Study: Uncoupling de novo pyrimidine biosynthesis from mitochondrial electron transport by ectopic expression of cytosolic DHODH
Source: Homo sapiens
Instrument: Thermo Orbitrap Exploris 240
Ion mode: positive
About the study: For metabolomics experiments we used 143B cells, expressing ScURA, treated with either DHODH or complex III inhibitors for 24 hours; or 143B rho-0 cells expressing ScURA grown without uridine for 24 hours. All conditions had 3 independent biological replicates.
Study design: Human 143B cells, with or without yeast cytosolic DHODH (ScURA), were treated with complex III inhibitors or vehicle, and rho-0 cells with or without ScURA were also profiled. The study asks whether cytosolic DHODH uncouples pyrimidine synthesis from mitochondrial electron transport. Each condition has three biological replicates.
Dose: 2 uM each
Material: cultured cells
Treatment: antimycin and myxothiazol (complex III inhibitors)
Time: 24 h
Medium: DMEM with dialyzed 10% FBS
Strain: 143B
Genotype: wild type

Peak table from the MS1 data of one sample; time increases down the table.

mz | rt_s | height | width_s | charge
131.082 | 331 | 7.1e4 | 18 | -
227.114 | 332 | 2.5e5 | 33 | 1
162.050 | 332 | 1.5e5 | 18 | -
364.268 | 332 | 1.4e5 | 20 | -
213.095 | 332 | 1.3e5 | 84 | -
196.080 | 332 | 1.2e5 | 78 | -
224.128 | 332 | 8.0e4 | 14 | -
70.065 | 333 | 8.4e5 | 5 | -
244.079 | 333 | 3.0e5 | 43 | 1
257.124 | 333 | 1.5e5 | 28 | -
378.133 | 333 | 1.2e5 | 14 | -
289.206 | 333 | 6.4e4 | 26 | -
356.218 | 334 | 7.4e5 | 21 | -
411.285 | 334 | 1.2e5 | 27 | 1
597.112 | 334 | 1.1e5 | 16 | 1
205.118 | 334 | 5.9e4 | 24 | -
130.086 | 335 | 3.4e5 | 19 | -
119.083 | 335 | 2.4e5 | 18 | -
81.134 | 335 | 1.2e5 | 17 | -
159.113 | 335 | 9.4e4 | 19 | -
126.140 | 335 | 9.2e4 | 17 | -
329.174 | 335 | 6.7e4 | 25 | -
79.125 | 335 | 6.6e4 | 14 | -
291.085 | 336 | 8.3e4 | 13 | -
215.094 | 336 | 7.0e4 | 44 | -
224.059 | 336 | 6.5e4 | 24 | -
244.118 | 336 | 6.2e4 | 29 | -
575.130 | 337 | 2.9e5 | 19 | 1
125.130 | 337 | 2.6e5 | 19 | -
194.102 | 337 | 1.7e5 | 7 | -
226.925 | 338 | 8.3e4 | 24 | -
72.082 | 338 | 7.7e4 | 5 | -
256.059 | 338 | 6.9e4 | 16 | -
127.134 | 338 | 6.2e4 | 12 | -
118.089 | 339 | 4.8e5 | 10 | -
195.088 | 339 | 2.1e5 | 27 | -
260.197 | 339 | 1.3e5 | 23 | -
257.074 | 339 | 7.2e4 | 13 | -
319.055 | 339 | 6.8e4 | 12 | -
194.102 | 339 | 2.2e5 | 11 | -
126.139 | 339 | 1.0e5 | 20 | -
118.092 | 339 | 8.1e4 | 18 | -
118.094 | 339 | 7.6e4 | 17 | -
195.123 | 340 | 4.7e5 | 5 | -
126.134 | 340 | 9.9e4 | 15 | -
240.144 | 340 | 9.4e4 | 7 | -
171.138 | 340 | 5.8e4 | 34 | -
318.067 | 341 | 8.3e4 | 18 | -
288.203 | 342 | 4.3e5 | 21 | -
176.092 | 342 | 9.1e4 | 21 | -
240.109 | 343 | 5.9e4 | 7 | -
371.122 | 344 | 9.8e4 | 7 | -
238.012 | 344 | 6.1e4 | 50 | -
112.087 | 344 | 5.9e4 | 79 | -
116.074 | 345 | 8.2e5 | 4 | -
116.053 | 345 | 1.2e5 | 5 | -
220.118 | 346 | 2.0e5 | 7 | -
297.080 | 347 | 7.5e4 | 9 | -
116.059 | 347 | 6.4e4 | 9 | -
119.090 | 348 | 7.4e5 | 5 | -
166.072 | 348 | 6.3e5 | 14 | -
190.108 | 348 | 6.0e5 | 7 | -
355.206 | 349 | 7.1e4 | 17 | -
128.107 | 349 | 7.1e4 | 26 | -
432.280 | 350 | 6.8e4 | 25 | -
160.034 | 351 | 4.2e5 | 19 | 1
188.054 | 351 | 2.1e5 | 18 | -
282.120 | 351 | 1.9e5 | 14 | -
378.285 | 351 | 9.3e4 | 31 | -
98.071 | 351 | 7.6e4 | 25 | -
333.057 | 351 | 6.1e4 | 16 | -
138.053 | 352 | 4.4e5 | 7 | 1
354.202 | 352 | 3.6e5 | 22 | -
154.026 | 352 | 1.4e5 | 13 | -
403.230 | 352 | 7.8e4 | 32 | -
283.122 | 352 | 7.0e4 | 67 | -
365.106 | 352 | 8.6e4 | 28 | -
232.137 | 352 | 7.5e4 | 12 | -
117.068 | 353 | 5.5e5 | 18 | -
146.165 | 353 | 1.3e5 | 43 | -
240.144 | 353 | 1.3e5 | 11 | -
226.926 | 353 | 1.0e5 | 12 | -
498.281 | 353 | 8.2e4 | 18 | -
410.041 | 353 | 6.2e4 | 19 | -
116.077 | 354 | 2.6e5 | 8 | -
116.082 | 354 | 1.0e5 | 8 | -
157.097 | 354 | 9.2e4 | 12 | -
116.093 | 354 | 6.9e4 | 8 | -
130.159 | 355 | 2.0e5 | 33 | -
169.017 | 355 | 9.3e4 | 20 | -
453.047 | 355 | 8.5e4 | 12 | -
357.022 | 355 | 8.3e4 | 12 | -
373.075 | 355 | 7.6e4 | 18 | -
258.011 | 355 | 6.1e4 | 8 | -
171.149 | 356 | 6.0e5 | 25 | -
166.072 | 356 | 4.4e5 | 9 | -
309.148 | 356 | 2.8e5 | 19 | 1
85.076 | 356 | 1.3e5 | 5 | -
407.099 | 356 | 7.1e4 | 16 | -
138.052 | 357 | 5.1e5 | 6 | -
231.134 | 357 | 4.6e5 | 16 | -
253.116 | 357 | 2.5e5 | 16 | 1
355.024 | 357 | 7.9e4 | 13 | -
239.961 | 357 | 7.0e4 | 7 | -
275.098 | 357 | 6.8e4 | 16 | -
451.049 | 357 | 6.5e4 | 18 | -
311.075 | 357 | 6.0e4 | 11 | -
98.060 | 358 | 6.0e4 | 50 | -
292.036 | 359 | 1.5e5 | 19 | -
124.897 | 359 | 7.5e4 | 33 | -
409.270 | 359 | 6.4e4 | 13 | -
116.078 | 360 | 1.8e5 | 5 | -
337.983 | 361 | 8.5e4 | 17 | -
354.036 | 362 | 9.5e4 | 20 | -
335.985 | 362 | 9.0e4 | 16 | -
116.054 | 362 | 7.0e4 | 8 | -
166.053 | 363 | 5.0e5 | 7 | -
177.043 | 363 | 4.4e5 | 6 | -
179.040 | 363 | 4.2e5 | 6 | -
220.118 | 363 | 1.8e5 | 4 | -
249.108 | 363 | 6.3e4 | 22 | -
166.058 | 364 | 3.6e5 | 5 | -
126.895 | 364 | 8.3e4 | 32 | -
343.006 | 364 | 6.7e4 | 13 | -
194.048 | 365 | 5.1e5 | 20 | -
116.074 | 365 | 4.8e5 | 16 | -
188.035 | 365 | 1.7e5 | 16 | -
284.099 | 365 | 1.1e5 | 11 | -
80.948 | 365 | 9.3e4 | 34 | -
269.040 | 365 | 8.5e4 | 21 | -
244.129 | 365 | 8.4e4 | 11 | -
242.019 | 365 | 6.5e4 | 22 | -
189.123 | 365 | 2.2e5 | 18 | -
437.133 | 365 | 9.6e4 | 15 | -
284.004 | 366 | 7.6e4 | 25 | -
166.053 | 367 | 6.8e5 | 5 | -
241.180 | 367 | 6.7e4 | 13 | -
204.098 | 367 | 6.5e4 | 25 | -
123.044 | 368 | 7.6e5 | 7 | -
385.137 | 368 | 6.7e4 | 15 | -
283.092 | 369 | 2.0e5 | 24 | -
308.091 | 369 | 1.7e5 | 34 | -
186.076 | 369 | 9.3e4 | 19 | -
393.169 | 369 | 8.3e4 | 19 | -
101.071 | 369 | 8.3e4 | 17 | -
420.213 | 369 | 6.5e4 | 13 | -
176.038 | 369 | 6.4e4 | 16 | -
209.154 | 369 | 6.0e4 | 14 | -
171.149 | 370 | 5.8e5 | 34 | -
79.230 | 370 | 1.6e5 | 7 | -
165.050 | 370 | 6.1e4 | 5 | -
345.003 | 370 | 6.1e4 | 58 | -
131.081 | 370 | 5.9e4 | 21 | -
226.045 | 371 | 8.5e5 | 23 | 1
182.074 | 371 | 2.4e5 | 16 | -
204.087 | 371 | 2.0e5 | 18 | -
260.059 | 371 | 6.2e4 | 16 | -
130.050 | 372 | 7.9e5 | 4 | -
119.090 | 372 | 4.2e5 | 4 | -
148.043 | 372 | 4.2e5 | 13 | -
80.131 | 372 | 3.6e5 | 4 | -
116.073 | 372 | 3.5e5 | 6 | -
213.095 | 372 | 2.1e5 | 27 | -
99.055 | 372 | 1.8e5 | 5 | -
203.103 | 372 | 1.2e5 | 30 | -
194.045 | 372 | 1.1e5 | 17 | -
100.039 | 372 | 1.1e5 | 28 | -
123.055 | 372 | 9.4e4 | 19 | -
172.097 | 372 | 9.2e4 | 23 | -
182.070 | 372 | 8.6e4 | 10 | -
361.139 | 372 | 8.4e4 | 15 | -
147.076 | 372 | 8.4e4 | 16 | -
385.219 | 372 | 8.2e4 | 16 | -
158.081 | 372 | 6.0e4 | 21 | -
113.107 | 372 | 5.9e4 | 11 | -
207.098 | 372 | 5.8e4 | 25 | -
165.058 | 373 | 9.4e4 | 7 | -
123.044 | 374 | 1.0e6 | 7 | -
119.049 | 374 | 5.5e5 | 9 | -
182.076 | 374 | 4.9e5 | 17 | -
162.112 | 374 | 4.9e5 | 9 | -
181.038 | 374 | 4.4e5 | 9 | -
223.108 | 374 | 1.5e5 | 20 | -
182.072 | 374 | 1.5e5 | 14 | -
199.108 | 374 | 1.0e5 | 17 | -
203.053 | 374 | 8.9e4 | 13 | -
79.674 | 374 | 8.6e4 | 9 | -
165.050 | 374 | 7.3e4 | 6 | -
206.081 | 374 | 7.1e4 | 23 | -
142.948 | 374 | 6.5e4 | 28 | -
204.063 | 375 | 3.9e5 | 21 | -
363.155 | 375 | 1.6e5 | 16 | -
198.953 | 375 | 1.6e5 | 43 | -
167.059 | 375 | 1.0e5 | 17 | -
220.935 | 375 | 9.7e4 | 24 | -
149.081 | 375 | 6.7e4 | 70 | -
79.230 | 376 | 2.6e5 | 6 | -
91.054 | 376 | 1.1e5 | 18 | -
288.253 | 376 | 6.4e4 | 23 | -
240.143 | 377 | 1.6e5 | 25 | -
